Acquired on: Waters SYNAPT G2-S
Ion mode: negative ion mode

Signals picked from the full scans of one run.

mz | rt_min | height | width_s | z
241.901 | 0.38 | 2.6e2 | 16 | -
154.062 | 0.71 | 1.0e3 | 14 | -
124.007 | 0.77 | 1.5e3 | 17 | -
289.068 | 0.85 | 1.2e3 | 17 | -
157.014 | 0.91 | 8.2e2 | 28 | -
436.999 | 0.91 | 7.0e2 | 24 | -
151.887 | 0.99 | 1.1e3 | 20 | -
168.889 | 0.99 | 1.1e3 | 17 | -
196.884 | 0.99 | 5.3e2 | 17 | -
292.958 | 1.05 | 1.5e3 | 17 | -
199.942 | 1.05 | 1.4e3 | 20 | -
151.026 | 1.05 | 1.4e3 | 20 | -
155.952 | 1.05 | 4.4e2 | 20 | -
199.073 | 1.05 | 3.0e2 | 44 | -
194.961 | 1.11 | 1.5e3 | 17 | -
213.002 | 1.11 | 1.5e3 | 20 | -
354.933 | 1.11 | 1.4e3 | 20 | -
270.953 | 1.11 | 1.3e3 | 25 | -
170.046 | 1.11 | 7.8e2 | 41 | -
289.936 | 1.11 | 6.6e2 | 25 | -
370.907 | 1.11 | 3.7e2 | 17 | -
110.024 | 1.19 | 1.2e3 | 13 | -
173.082 | 1.19 | 1.0e3 | 20 | -
193.035 | 1.19 | 9.1e2 | 13 | -
187.025 | 1.19 | 5.7e2 | 48 | -
374.992 | 1.19 | 5.1e2 | 25 | -
127.051 | 1.25 | 1.1e3 | 17 | -
317.050 | 1.25 | 9.1e2 | 20 | -
266.980 | 1.25 | 9.1e2 | 37 | -
211.046 | 1.25 | 7.6e2 | 20 | -
273.059 | 1.25 | 7.6e2 | 17 | -
345.013 | 1.25 | 5.2e2 | 28 | -
172.062 | 1.33 | 6.5e2 | 33 | -
324.986 | 1.33 | 5.6e2 | 25 | -
206.987 | 1.33 | 5.2e2 | 20 | -
298.042 | 1.38 | 1.2e3 | 12 | -
152.072 | 1.38 | 7.3e2 | 21 | -
286.984 | 1.38 | 5.5e2 | 23 | -
235.073 | 1.38 | 4.0e2 | 23 | -
250.039 | 1.46 | 1.3e3 | 15 | -
166.013 | 1.46 | 1.0e3 | 20 | -
273.095 | 1.46 | 8.8e2 | 15 | -
160.998 | 1.46 | 8.5e2 | 15 | -
129.056 | 1.46 | 6.4e2 | 17 | -
159.066 | 1.46 | 5.7e2 | 20 | -
312.957 | 1.46 | 4.5e2 | 20 | -
367.123 | 1.46 | 3.7e2 | 25 | -
307.066 | 1.52 | 1.2e3 | 17 | -
135.031 | 1.52 | 1.1e3 | 12 | -
212.054 | 1.52 | 8.9e2 | 28 | -
232.997 | 1.52 | 7.5e2 | 20 | -
210.039 | 1.52 | 6.9e2 | 20 | -
481.080 | 1.52 | 2.8e2 | 28 | -
271.093 | 1.58 | 1.3e3 | 20 | -
387.054 | 1.58 | 1.3e3 | 12 | -
311.038 | 1.58 | 1.3e3 | 15 | -
174.956 | 1.58 | 9.6e2 | 32 | -
186.077 | 1.58 | 9.1e2 | 25 | -
289.090 | 1.58 | 8.0e2 | 25 | -
145.931 | 1.58 | 7.4e2 | 37 | -
186.930 | 1.58 | 5.5e2 | 32 | -
405.101 | 1.66 | 1.3e3 | 25 | -
307.050 | 1.66 | 7.9e2 | 29 | -
183.042 | 1.66 | 7.2e2 | 32 | -
395.045 | 1.66 | 7.1e2 | 20 | -
290.034 | 1.66 | 6.9e2 | 25 | -
130.966 | 1.66 | 4.1e2 | 23 | -
298.042 | 1.72 | 1.5e3 | 20 | -
525.054 | 1.72 | 1.0e3 | 20 | -
171.067 | 1.72 | 8.3e2 | 41 | -
200.056 | 1.72 | 5.2e2 | 28 | -
141.019 | 1.86 | 1.5e3 | 21 | -
425.150 | 1.86 | 1.4e3 | 24 | -
124.016 | 1.94 | 1.3e3 | 25 | -
419.155 | 1.94 | 1.1e3 | 53 | -
317.087 | 2.00 | 1.4e3 | 34 | -
403.124 | 2.00 | 9.5e2 | 21 | -
443.118 | 2.00 | 9.4e2 | 25 | -
116.072 | 2.00 | 8.0e2 | 37 | -
437.108 | 2.06 | 1.4e3 | 41 | -
431.154 | 2.06 | 1.4e3 | 29 | -
421.117 | 2.06 | 1.2e3 | 21 | -
349.132 | 2.06 | 1.2e3 | 17 | -
350.131 | 2.14 | 1.1e3 | 25 | -
291.054 | 2.20 | 1.2e3 | 24 | -
209.045 | 2.20 | 1.1e3 | 33 | -
467.117 | 2.20 | 9.0e2 | 24 | -
351.147 | 2.28 | 1.5e3 | 37 | -
391.160 | 2.28 | 1.0e3 | 37 | -
320.117 | 2.34 | 7.6e2 | 61 | -
285.007 | 2.42 | 1.2e3 | 34 | -
176.028 | 2.42 | 1.0e3 | 74 | -
330.138 | 2.54 | 8.9e2 | 32 | -
235.059 | 2.54 | 7.7e2 | 20 | -
103.004 | 2.62 | 1.4e3 | 54 | -
245.139 | 2.62 | 9.9e2 | 37 | -
471.186 | 2.62 | 8.2e2 | 17 | -
429.175 | 2.68 | 1.4e3 | 69 | -
441.139 | 2.68 | 7.9e2 | 32 | -
155.107 | 2.76 | 1.5e3 | 32 | -
308.117 | 2.76 | 1.4e3 | 20 | -
179.071 | 2.76 | 1.2e3 | 41 | -
443.154 | 2.76 | 1.0e3 | 54 | -
413.108 | 2.76 | 6.3e2 | 50 | -
375.110 | 2.82 | 7.3e2 | 29 | -
477.101 | 2.82 | 4.9e2 | 29 | -
265.071 | 2.90 | 7.6e2 | 25 | -
334.136 | 2.96 | 9.3e2 | 25 | -
457.170 | 3.02 | 9.2e2 | 45 | -
565.189 | 3.02 | 3.5e2 | 40 | -
335.135 | 3.10 | 1.1e3 | 29 | -
213.113 | 3.10 | 6.4e2 | 24 | -
441.138 | 3.10 | 5.6e2 | 42 | -
421.117 | 3.10 | 5.2e2 | 49 | -
498.201 | 3.10 | 4.0e2 | 25 | -
519.146 | 3.10 | 3.0e2 | 45 | -
171.103 | 3.16 | 1.5e3 | 54 | -
469.168 | 3.16 | 1.3e3 | 20 | -
527.249 | 3.16 | 1.2e3 | 54 | -
411.090 | 3.16 | 1.0e3 | 20 | -
391.142 | 3.16 | 8.8e2 | 40 | -
315.182 | 3.16 | 8.2e2 | 28 | -
223.097 | 3.16 | 6.9e2 | 37 | -
449.105 | 3.16 | 5.1e2 | 17 | -
256.119 | 3.16 | 5.0e2 | 45 | -
162.023 | 3.24 | 1.1e3 | 28 | -
335.123 | 3.24 | 8.1e2 | 21 | -
346.132 | 3.24 | 7.8e2 | 28 | -
317.032 | 3.24 | 4.9e2 | 32 | -
382.096 | 3.29 | 1.2e3 | 20 | -
497.200 | 3.29 | 1.2e3 | 53 | -
185.118 | 3.29 | 1.2e3 | 24 | -
393.118 | 3.29 | 1.1e3 | 32 | -
249.076 | 3.29 | 1.0e3 | 24 | -
497.123 | 3.29 | 7.5e2 | 17 | -
430.139 | 3.29 | 6.2e2 | 28 | -
207.932 | 3.29 | 6.1e2 | 33 | -
273.171 | 3.29 | 4.3e2 | 33 | -
267.086 | 3.29 | 3.4e2 | 24 | -
404.164 | 3.37 | 1.5e3 | 28 | -
325.036 | 3.37 | 1.1e3 | 33 | -
369.118 | 3.37 | 1.1e3 | 28 | -
269.101 | 3.37 | 1.0e3 | 20 | -
332.116 | 3.37 | 7.0e2 | 45 | -
251.090 | 3.37 | 7.0e2 | 77 | -
461.203 | 3.37 | 3.4e2 | 24 | -
477.176 | 3.43 | 1.4e3 | 20 | -
281.103 | 3.43 | 6.5e2 | 28 | -
254.917 | 3.43 | 3.6e2 | 65 | -
492.187 | 3.49 | 5.3e2 | 41 | -
261.074 | 3.49 | 4.2e2 | 28 | -
521.166 | 3.49 | 4.0e2 | 28 | -
289.120 | 3.49 | 3.1e2 | 28 | -
135.045 | 3.57 | 1.3e3 | 20 | -
269.139 | 3.57 | 1.3e3 | 20 | -
453.137 | 3.57 | 1.1e3 | 17 | -
151.076 | 3.57 | 2.8e2 | 28 | -
217.049 | 3.63 | 1.1e3 | 40 | -
297.043 | 3.63 | 9.6e2 | 13 | -
315.144 | 3.63 | 5.7e2 | 28 | -
215.128 | 3.63 | 3.3e2 | 48 | -
164.927 | 3.63 | 2.4e2 | 45 | -
309.043 | 3.71 | 1.2e3 | 25 | -
429.047 | 3.71 | 7.5e2 | 20 | -
333.094 | 3.71 | 5.7e2 | 40 | -
327.053 | 3.71 | 4.8e2 | 33 | -
423.127 | 3.71 | 3.7e2 | 77 | -
407.850 | 3.71 | 2.6e2 | 45 | -
411.126 | 3.77 | 1.5e3 | 25 | -
451.119 | 3.77 | 1.4e3 | 17 | -
171.103 | 3.77 | 1.3e3 | 37 | -
392.182 | 3.77 | 8.8e2 | 20 | -
267.161 | 3.77 | 6.2e2 | 25 | -
355.139 | 3.77 | 4.8e2 | 40 | -
547.104 | 3.77 | 4.7e2 | 53 | -
445.108 | 3.77 | 3.1e2 | 40 | -
513.172 | 3.85 | 1.3e3 | 17 | -
239.129 | 3.85 | 1.2e3 | 33 | -
395.100 | 3.85 | 9.6e2 | 25 | -
411.165 | 3.85 | 2.9e2 | 25 | -
365.085 | 3.85 | 2.9e2 | 28 | -
515.210 | 3.91 | 8.3e2 | 69 | -
149.061 | 3.91 | 5.3e2 | 37 | -
314.099 | 3.91 | 4.6e2 | 45 | -
254.926 | 3.91 | 4.2e2 | 72 | -
499.217 | 3.96 | 1.3e3 | 57 | -
267.123 | 3.96 | 1.2e3 | 40 | -
364.168 | 3.96 | 1.1e3 | 12 | -
443.093 | 3.96 | 7.6e2 | 12 | -
103.004 | 3.96 | 4.2e2 | 45 | -
541.264 | 4.04 | 1.5e3 | 17 | -
393.188 | 4.04 | 7.0e2 | 20 | -
269.141 | 4.04 | 6.3e2 | 28 | -
457.207 | 4.04 | 4.9e2 | 32 | -
295.116 | 4.04 | 4.5e2 | 61 | -
314.196 | 4.04 | 3.5e2 | 15 | -
150.915 | 4.04 | 2.4e2 | 40 | -
179.071 | 4.10 | 1.2e3 | 17 | -
287.150 | 4.10 | 1.1e3 | 25 | -
242.997 | 4.10 | 9.0e2 | 20 | -
348.148 | 4.10 | 5.4e2 | 40 | -
186.929 | 4.10 | 5.0e2 | 28 | -
378.918 | 4.10 | 3.8e2 | 48 | -
397.859 | 4.10 | 3.6e2 | 60 | -
452.921 | 4.10 | 3.4e2 | 60 | -
130.966 | 4.18 | 1.5e3 | 187 | -
528.116 | 4.18 | 1.3e3 | 13 | -
343.085 | 4.18 | 1.0e3 | 48 | -
299.022 | 4.18 | 4.5e2 | 28 | -
143.935 | 4.18 | 2.8e2 | 60 | -
375.164 | 4.24 | 1.4e3 | 20 | -
311.113 | 4.24 | 1.3e3 | 17 | -
469.170 | 4.24 | 1.3e3 | 17 | -
491.152 | 4.24 | 4.3e2 | 40 | -
167.918 | 4.24 | 3.8e2 | 113 | -
384.936 | 4.24 | 3.3e2 | 28 | -
163.942 | 4.24 | 2.9e2 | 40 | -
475.122 | 4.24 | 2.6e2 | 35 | -
277.067 | 4.32 | 1.5e3 | 17 | -
356.115 | 4.32 | 8.2e2 | 20 | -
607.236 | 4.32 | 2.3e2 | 28 | -
401.179 | 4.38 | 1.5e3 | 17 | -
421.110 | 4.38 | 1.3e3 | 25 | -
443.154 | 4.38 | 6.8e2 | 37 | -
479.189 | 4.38 | 6.6e2 | 41 | -
432.195 | 4.38 | 4.9e2 | 40 | -
297.901 | 4.38 | 2.2e2 | 52 | -
153.092 | 4.44 | 1.2e3 | 15 | -
441.138 | 4.44 | 8.2e2 | 41 | -
146.934 | 4.44 | 4.6e2 | 45 | -
413.180 | 4.44 | 2.8e2 | 40 | -
565.216 | 4.52 | 7.1e2 | 24 | -
339.142 | 4.52 | 5.2e2 | 28 | -
128.035 | 4.52 | 4.4e2 | 45 | -
833.250 | 4.57 | 1.1e3 | 35 | -
157.014 | 4.57 | 7.3e2 | 44 | -
277.165 | 4.65 | 8.7e2 | 25 | -
486.072 | 4.65 | 5.1e2 | 33 | -
199.097 | 4.71 | 1.3e3 | 37 | -
334.132 | 4.71 | 7.0e2 | 105 | -
393.158 | 4.71 | 6.8e2 | 17 | -
401.148 | 4.71 | 5.7e2 | 48 | -
386.189 | 4.79 | 9.4e2 | 33 | -
186.930 | 4.79 | 4.7e2 | 53 | -
339.867 | 4.79 | 4.3e2 | 92 | -
407.128 | 4.79 | 4.2e2 | 28 | -
441.176 | 4.79 | 3.4e2 | 45 | -
367.137 | 4.85 | 1.4e3 | 37 | -
549.233 | 4.85 | 1.2e3 | 24 | -
543.100 | 4.85 | 9.1e2 | 37 | -
685.091 | 4.85 | 8.1e2 | 24 | -
533.096 | 4.85 | 4.9e2 | 20 | -
405.111 | 4.91 | 1.4e3 | 37 | -
513.065 | 4.91 | 9.1e2 | 37 | -
393.240 | 4.91 | 7.2e2 | 28 | -
293.103 | 4.91 | 3.7e2 | 20 | -
430.180 | 4.91 | 2.7e2 | 60 | -
461.201 | 4.91 | 2.2e2 | 23 | -
409.186 | 4.99 | 3.9e2 | 28 | -
271.876 | 4.99 | 3.1e2 | 60 | -
242.944 | 5.05 | 1.0e3 | 77 | -
451.156 | 5.05 | 7.1e2 | 17 | -
397.859 | 5.05 | 5.3e2 | 53 | -
310.931 | 5.05 | 4.6e2 | 142 | -
365.886 | 5.05 | 3.9e2 | 88 | -
452.922 | 5.05 | 3.6e2 | 68 | -
407.849 | 5.05 | 3.2e2 | 48 | -
229.874 | 5.05 | 2.9e2 | 28 | -
289.166 | 5.05 | 2.3e2 | 56 | -
445.191 | 5.13 | 1.5e3 | 13 | -
263.104 | 5.13 | 3.8e2 | 77 | -
375.877 | 5.13 | 3.6e2 | 65 | -
149.061 | 5.18 | 1.5e3 | 12 | -
333.094 | 5.18 | 1.1e3 | 28 | -
501.193 | 5.18 | 4.9e2 | 36 | -
317.879 | 5.18 | 3.9e2 | 130 | -
473.165 | 5.18 | 3.7e2 | 32 | -
352.854 | 5.18 | 2.5e2 | 60 | -
181.124 | 5.18 | 2.2e2 | 32 | -
403.160 | 5.26 | 1.2e3 | 36 | -
475.201 | 5.26 | 1.1e3 | 45 | -
445.171 | 5.26 | 6.1e2 | 32 | -
501.090 | 5.26 | 4.7e2 | 23 | -
588.897 | 5.26 | 3.5e2 | 25 | -
443.864 | 5.26 | 3.2e2 | 43 | -
291.884 | 5.26 | 2.9e2 | 36 | -
161.926 | 5.26 | 2.8e2 | 85 | -
329.873 | 5.26 | 2.8e2 | 56 | -
175.960 | 5.26 | 2.7e2 | 48 | -
283.155 | 5.26 | 2.6e2 | 53 | -
397.149 | 5.26 | 2.0e2 | 28 | -
186.939 | 5.26 | 1.6e2 | 36 | -
155.108 | 5.32 | 1.3e3 | 28 | -
425.145 | 5.32 | 1.2e3 | 16 | -
316.948 | 5.32 | 9.8e2 | 61 | -
635.062 | 5.32 | 9.8e2 | 12 | -
429.137 | 5.32 | 7.8e2 | 28 | -
384.935 | 5.32 | 7.0e2 | 65 | -
568.077 | 5.32 | 5.5e2 | 36 | -
323.150 | 5.32 | 2.7e2 | 15 | -
163.942 | 5.32 | 2.5e2 | 20 | -
254.927 | 5.32 | 2.5e2 | 41 | -
117.936 | 5.32 | 2.1e2 | 16 | -
146.961 | 5.38 | 8.3e2 | 102 | -
151.923 | 5.38 | 7.4e2 | 192 | -
457.206 | 5.38 | 5.0e2 | 20 | -
520.912 | 5.38 | 3.1e2 | 28 | -
409.148 | 5.38 | 2.5e2 | 20 | -
446.905 | 5.38 | 2.5e2 | 43 | -
180.973 | 5.46 | 1.5e3 | 23 | -
481.243 | 5.46 | 1.2e3 | 20 | -
195.913 | 5.46 | 9.8e2 | 70 | -
205.088 | 5.46 | 9.5e2 | 13 | -
243.879 | 5.46 | 5.7e2 | 60 | -
497.166 | 5.46 | 5.4e2 | 32 | -
254.917 | 5.46 | 4.0e2 | 28 | -
371.902 | 5.46 | 3.5e2 | 48 | -
149.908 | 5.46 | 3.4e2 | 45 | -
262.856 | 5.46 | 2.6e2 | 28 | -
162.894 | 5.46 | 2.3e2 | 28 | -
248.961 | 5.52 | 1.5e3 | 61 | -
477.174 | 5.52 | 1.2e3 | 45 | -
101.941 | 5.52 | 9.4e2 | 240 | -
289.885 | 5.52 | 9.3e2 | 56 | -
273.043 | 5.52 | 7.9e2 | 25 | -
194.906 | 5.52 | 6.1e2 | 48 | -
318.140 | 5.52 | 4.6e2 | 25 | -
102.957 | 5.52 | 3.0e2 | 40 | -
465.846 | 5.52 | 2.5e2 | 41 | -
219.065 | 5.60 | 7.8e2 | 12 | -
281.150 | 5.60 | 6.2e2 | 20 | -
378.919 | 5.60 | 6.2e2 | 60 | -
310.929 | 5.60 | 4.8e2 | 16 | -
342.872 | 5.60 | 2.9e2 | 52 | -
150.915 | 5.60 | 2.8e2 | 45 | -
487.163 | 5.65 | 7.4e2 | 25 | -
525.235 | 5.65 | 4.6e2 | 28 | -
289.067 | 5.73 | 9.2e2 | 32 | -
513.179 | 5.73 | 6.5e2 | 15 | -
181.086 | 5.73 | 6.1e2 | 20 | -
304.913 | 5.73 | 4.5e2 | 52 | -
313.108 | 5.73 | 4.4e2 | 35 | -
190.928 | 5.73 | 3.8e2 | 52 | -
146.938 | 5.73 | 3.5e2 | 65 | -
375.166 | 5.79 | 1.3e3 | 37 | -
229.144 | 5.79 | 5.6e2 | 41 | -
397.147 | 5.79 | 5.2e2 | 28 | -
499.181 | 5.79 | 4.9e2 | 53 | -
329.160 | 5.79 | 2.6e2 | 20 | -
143.936 | 5.79 | 2.4e2 | 56 | -
453.137 | 5.85 | 1.1e3 | 41 | -
386.153 | 5.85 | 9.3e2 | 20 | -
215.038 | 5.85 | 7.1e2 | 61 | -
477.138 | 5.85 | 4.7e2 | 20 | -
515.208 | 5.85 | 4.3e2 | 17 | -
339.145 | 5.85 | 2.9e2 | 20 | -
397.186 | 5.93 | 1.4e3 | 37 | -
253.107 | 5.93 | 1.1e3 | 20 | -
391.161 | 5.93 | 1.0e3 | 20 | -
501.234 | 5.93 | 6.0e2 | 20 | -
471.185 | 5.99 | 8.6e2 | 42 | -
521.160 | 5.99 | 4.5e2 | 42 | -
435.190 | 6.07 | 1.3e3 | 12 | -
443.156 | 6.07 | 9.9e2 | 37 | -
457.170 | 6.07 | 9.2e2 | 32 | -
211.097 | 6.07 | 3.6e2 | 20 | -
505.206 | 6.13 | 1.1e3 | 63 | -
285.134 | 6.13 | 8.9e2 | 24 | -
491.156 | 6.13 | 5.9e2 | 32 | -
357.156 | 6.21 | 1.4e3 | 32 | -
473.203 | 6.21 | 1.2e3 | 46 | -
525.229 | 6.27 | 1.1e3 | 20 | -
344.153 | 6.27 | 7.1e2 | 41 | -
459.184 | 6.27 | 6.1e2 | 41 | -
395.189 | 6.33 | 1.4e3 | 25 | -
253.144 | 6.33 | 1.1e3 | 86 | -
375.201 | 6.33 | 7.3e2 | 49 | -
255.160 | 6.41 | 1.5e3 | 25 | -
531.279 | 6.41 | 1.5e3 | 29 | -
293.138 | 6.41 | 1.3e3 | 54 | -
598.151 | 6.41 | 1.3e3 | 29 | -
233.080 | 6.41 | 1.3e3 | 41 | -
257.139 | 6.41 | 1.3e3 | 49 | -
371.172 | 6.41 | 1.2e3 | 32 | -
276.127 | 6.41 | 1.1e3 | 25 | -
257.175 | 6.41 | 7.3e2 | 36 | -
487.218 | 6.41 | 5.4e2 | 32 | -
467.065 | 6.47 | 1.3e3 | 25 | -
291.122 | 6.47 | 9.4e2 | 24 | -
157.014 | 6.47 | 8.9e2 | 42 | -
485.238 | 6.55 | 1.5e3 | 61 | -
103.003 | 6.55 | 1.3e3 | 29 | -
510.239 | 6.55 | 1.2e3 | 22 | -
401.181 | 6.55 | 1.0e3 | 49 | -
523.218 | 6.55 | 8.2e2 | 37 | -
375.166 | 6.55 | 7.1e2 | 17 | -
267.160 | 6.55 | 7.1e2 | 75 | -
427.234 | 6.55 | 5.5e2 | 54 | -
362.163 | 6.55 | 4.3e2 | 49 | -
524.219 | 6.61 | 1.5e3 | 37 | -
